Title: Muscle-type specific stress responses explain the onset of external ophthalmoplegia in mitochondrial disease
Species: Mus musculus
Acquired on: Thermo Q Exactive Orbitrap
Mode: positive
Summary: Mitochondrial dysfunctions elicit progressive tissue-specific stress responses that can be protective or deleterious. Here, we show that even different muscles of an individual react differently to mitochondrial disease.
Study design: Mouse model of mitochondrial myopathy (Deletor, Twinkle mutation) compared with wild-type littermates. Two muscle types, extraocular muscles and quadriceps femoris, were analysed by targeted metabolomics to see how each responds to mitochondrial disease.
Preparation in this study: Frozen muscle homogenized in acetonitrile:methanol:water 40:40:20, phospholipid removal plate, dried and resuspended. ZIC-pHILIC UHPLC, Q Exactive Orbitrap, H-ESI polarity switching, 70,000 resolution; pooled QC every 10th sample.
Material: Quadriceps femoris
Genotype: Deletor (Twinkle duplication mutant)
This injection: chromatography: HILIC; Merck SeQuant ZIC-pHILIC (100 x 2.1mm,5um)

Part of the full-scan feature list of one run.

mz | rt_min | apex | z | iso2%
74.097 | 0.08 | 3.0e7 | - | -
74.097 | 0.30 | 7.2e6 | - | -
83.060 | 0.30 | 2.7e6 | - | -
74.096 | 0.39 | 6.7e6 | - | -
74.097 | 0.59 | 4.3e6 | - | -
83.060 | 0.71 | 3.7e6 | - | -
74.097 | 0.79 | 4.2e6 | - | -
83.060 | 1.11 | 3.3e6 | - | -
83.060 | 1.23 | 4.0e6 | - | -
83.060 | 1.27 | 3.4e6 | - | -
83.060 | 1.51 | 3.2e6 | - | -
714.469 | 1.81 | 3.9e6 | 1 | 12
638.337 | 1.81 | 3.4e6 | 1 | 10
300.199 | 1.83 | 9.9e6 | 2 | -
344.316 | 1.83 | 2.5e6 | 1 | -
293.191 | 1.83 | 2.3e6 | 2 | -
384.772 | 1.85 | 2.7e6 | 2 | -
355.369 | 1.85 | 2.2e6 | 1 | -
338.342 | 1.87 | 4.4e7 | 1 | 3
316.285 | 1.87 | 1.7e7 | 1 | 2
299.258 | 1.89 | 4.3e7 | 1 | 2
313.274 | 1.89 | 2.7e6 | 1 | -
434.291 | 1.89 | 2.6e6 | 1 | -
352.321 | 1.89 | 2.4e6 | 1 | -
430.244 | 1.89 | 2.3e6 | 1 | -
281.248 | 1.91 | 6.4e6 | 1 | -
271.227 | 1.93 | 1.2e7 | 1 | -
295.227 | 1.93 | 8.7e6 | 1 | -
297.243 | 1.93 | 8.6e6 | 1 | -
330.264 | 1.93 | 6.9e6 | 1 | -
313.238 | 1.93 | 6.6e6 | 1 | -
454.292 | 1.93 | 5.5e6 | 1 | 7
288.254 | 1.93 | 4.2e6 | 1 | -
336.326 | 1.93 | 3.8e6 | 1 | -
279.232 | 1.93 | 3.1e6 | 1 | -
416.228 | 1.93 | 2.5e6 | 1 | -
348.311 | 1.94 | 3.1e6 | 1 | 11
331.284 | 1.94 | 2.7e6 | 1 | -
302.233 | 1.94 | 2.6e6 | - | -
253.216 | 1.94 | 2.3e6 | - | -
285.206 | 1.96 | 3.2e6 | 1 | -
267.196 | 1.96 | 2.8e6 | 1 | -
290.196 | 1.98 | 5.4e6 | 1 | -
243.183 | 2.00 | 3.0e7 | 2 | -
83.060 | 2.00 | 9.7e6 | - | -
82.053 | 2.00 | 3.8e6 | - | -
278.186 | 2.00 | 2.7e6 | 2 | -
269.211 | 2.00 | 2.6e6 | 1 | -
114.066 | 2.00 | 2.6e6 | - | -
404.207 | 2.02 | 5.1e7 | 1 | 4
387.180 | 2.02 | 3.0e7 | 1 | 4
177.055 | 2.02 | 1.1e7 | 1 | -
149.024 | 2.02 | 7.3e6 | 1 | -
432.238 | 2.02 | 6.0e6 | - | -
276.181 | 2.02 | 3.3e6 | - | -
267.123 | 2.02 | 3.2e6 | 1 | -
249.149 | 2.02 | 3.1e6 | - | -
330.228 | 2.02 | 2.8e6 | - | -
374.254 | 2.02 | 2.6e6 | 1 | -
258.243 | 2.02 | 2.4e6 | 1 | -
526.293 | 2.02 | 2.4e6 | - | -
241.144 | 2.02 | 2.3e6 | - | -
223.097 | 2.06 | 7.6e6 | 1 | -
219.138 | 2.08 | 4.5e6 | 1 | -
236.165 | 2.08 | 3.7e6 | - | -
213.149 | 2.08 | 2.3e6 | - | -
316.212 | 2.10 | 4.3e7 | 1 | 2
235.133 | 2.10 | 1.0e7 | 1 | -
251.128 | 2.10 | 7.6e6 | 1 | -
218.139 | 2.10 | 4.4e6 | - | -
201.112 | 2.10 | 4.2e6 | 1 | -
233.117 | 2.10 | 3.9e6 | 1 | -
268.191 | 2.10 | 3.8e6 | 1 | -
191.143 | 2.10 | 3.6e6 | 1 | -
318.191 | 2.10 | 3.2e6 | 1 | -
301.249 | 2.10 | 2.8e6 | 1 | -
250.180 | 2.10 | 2.4e6 | - | -
199.133 | 2.10 | 2.3e6 | - | -
230.212 | 2.10 | 2.3e6 | - | -
228.196 | 2.12 | 1.3e7 | 1 | -
204.123 | 2.12 | 3.8e6 | - | -
244.227 | 2.12 | 3.0e6 | - | -
187.097 | 2.12 | 2.4e6 | - | -
177.128 | 2.14 | 2.5e6 | - | -
163.112 | 2.18 | 1.3e8 | 1 | 1
135.081 | 2.18 | 6.8e6 | 1 | -
251.185 | 2.18 | 6.0e6 | 1 | -
188.165 | 2.18 | 5.7e6 | 1 | -
202.180 | 2.18 | 4.8e6 | 1 | -
246.170 | 2.18 | 4.0e6 | 1 | -
217.123 | 2.18 | 2.9e6 | 1 | -
244.191 | 2.20 | 1.4e7 | 1 | -
207.138 | 2.20 | 9.5e6 | 1 | -
202.144 | 2.20 | 3.6e6 | 1 | 7
171.102 | 2.20 | 3.0e6 | - | -
201.128 | 2.20 | 2.8e6 | 1 | -
198.185 | 2.20 | 2.7e6 | - | -
290.269 | 2.22 | 2.0e7 | 1 | -
274.201 | 2.22 | 8.8e6 | 1 | -
226.180 | 2.22 | 7.9e6 | 1 | -
484.231 | 2.22 | 3.1e6 | 1 | -
432.281 | 2.22 | 2.9e6 | 1 | -
388.254 | 2.25 | 4.3e6 | 1 | -
171.149 | 2.25 | 2.4e6 | 1 | -
149.117 | 2.27 | 2.7e6 | - | -
174.149 | 2.33 | 9.9e7 | 1 | -
262.238 | 2.33 | 4.1e7 | 1 | -
167.118 | 2.33 | 3.4e7 | 1 | -
172.133 | 2.33 | 8.5e6 | 1 | 10
344.228 | 2.33 | 6.7e6 | 1 | -
166.123 | 2.33 | 5.4e6 | 1 | 58
193.144 | 2.33 | 5.4e6 | 1 | -
420.259 | 2.33 | 3.6e6 | 1 | -
220.110 | 2.33 | 3.2e6 | 1 | -
179.107 | 2.33 | 2.7e6 | - | -
260.222 | 2.33 | 2.5e6 | 1 | -
274.274 | 2.35 | 4.0e6 | 1 | -
135.102 | 2.35 | 3.2e6 | - | -
302.197 | 2.37 | 5.4e7 | 1 | 1
300.202 | 2.37 | 1.6e7 | 1 | -
283.175 | 2.37 | 5.6e6 | 1 | -
156.139 | 2.39 | 1.9e7 | 1 | -
216.196 | 2.41 | 1.7e7 | 1 | -
158.118 | 2.41 | 2.9e6 | 1 | -
234.207 | 2.43 | 1.3e8 | 1 | 1
239.149 | 2.43 | 4.2e7 | 1 | 1
256.176 | 2.43 | 2.9e7 | 1 | -
246.243 | 2.43 | 1.2e7 | 1 | -
176.074 | 2.43 | 1.1e7 | 1 | 4
402.234 | 2.43 | 3.1e6 | 1 | -
201.112 | 2.43 | 2.2e6 | - | -
192.160 | 2.45 | 3.4e8 | 1 | -
142.123 | 2.45 | 2.2e7 | 1 | -
232.191 | 2.45 | 7.8e6 | 1 | 10
314.181 | 2.45 | 6.1e6 | - | -
256.131 | 2.45 | 5.0e6 | 1 | -
358.207 | 2.45 | 4.5e6 | - | -
138.092 | 2.45 | 2.8e6 | - | -
183.102 | 2.45 | 2.7e6 | - | -
402.213 | 2.45 | 2.6e6 | 1 | -
195.123 | 2.47 | 8.5e7 | 1 | 1
233.150 | 2.47 | 4.1e7 | 1 | 1
266.152 | 2.47 | 1.2e7 | 1 | -
212.149 | 2.47 | 1.1e7 | 1 | -
162.059 | 2.47 | 1.1e7 | 1 | -
229.155 | 2.47 | 8.3e6 | 1 | -
204.123 | 2.47 | 4.3e6 | 1 | -
170.118 | 2.47 | 4.3e6 | 1 | -
188.128 | 2.47 | 3.9e6 | - | -
187.097 | 2.47 | 3.8e6 | 1 | -
270.155 | 2.47 | 3.6e6 | - | -
128.107 | 2.47 | 3.0e6 | 1 | -
332.243 | 2.47 | 2.8e6 | 1 | -
288.217 | 2.47 | 2.8e6 | - | -
401.115 | 2.47 | 2.3e6 | - | -
114.092 | 2.49 | 8.3e6 | 1 | -
260.186 | 2.49 | 7.9e6 | 1 | -
227.176 | 2.49 | 3.1e6 | 1 | -
190.108 | 2.49 | 2.9e6 | - | -
83.060 | 2.51 | 5.8e6 | 1 | -
104.071 | 2.51 | 5.3e6 | - | -
118.086 | 2.51 | 4.5e6 | 1 | 8
100.076 | 2.51 | 3.3e6 | - | -
74.060 | 2.51 | 2.5e6 | - | -
151.097 | 2.53 | 4.7e6 | - | -
218.212 | 2.60 | 3.6e7 | 1 | -
212.095 | 2.60 | 1.5e7 | 1 | 1
246.170 | 2.60 | 5.4e6 | 1 | -
168.123 | 2.60 | 2.3e6 | - | -
171.113 | 2.64 | 4.6e6 | 1 | -
74.097 | 2.64 | 4.0e6 | 1 | -
184.170 | 2.66 | 3.5e6 | 1 | -
181.026 | 2.70 | 1.4e7 | 1 | 1
198.053 | 2.70 | 9.0e6 | 1 | 1
222.053 | 2.70 | 4.4e6 | 1 | -
298.097 | 2.70 | 2.3e6 | 1 | 6
123.055 | 2.84 | 2.3e7 | - | -
220.118 | 2.86 | 1.6e7 | 1 | 1
232.155 | 2.86 | 8.0e6 | 1 | -
123.055 | 2.90 | 7.0e7 | - | -
118.086 | 2.96 | 3.1e6 | - | -
123.055 | 2.98 | 1.3e8 | - | -
104.071 | 2.98 | 2.3e6 | - | -
83.060 | 3.09 | 5.0e6 | - | -
74.097 | 3.09 | 3.9e6 | - | -
123.055 | 3.11 | 1.8e8 | - | -
123.051 | 3.25 | 2.4e6 | - | -
83.061 | 3.43 | 4.7e6 | - | -
272.186 | 3.45 | 3.4e6 | - | -
69.045 | 3.52 | 4.3e6 | - | -
124.059 | 3.60 | 1.0e7 | - | -
144.982 | 3.60 | 2.5e6 | - | -
246.207 | 3.62 | 1.2e7 | 1 | -
83.060 | 3.62 | 5.0e6 | 1 | -
202.188 | 3.62 | 4.0e6 | - | -
102.091 | 3.62 | 2.3e6 | - | -
203.178 | 3.64 | 5.0e6 | - | -
162.058 | 3.64 | 4.9e6 | - | -
202.180 | 3.66 | 1.4e9 | 1 | -
123.055 | 3.66 | 6.6e8 | 1 | -
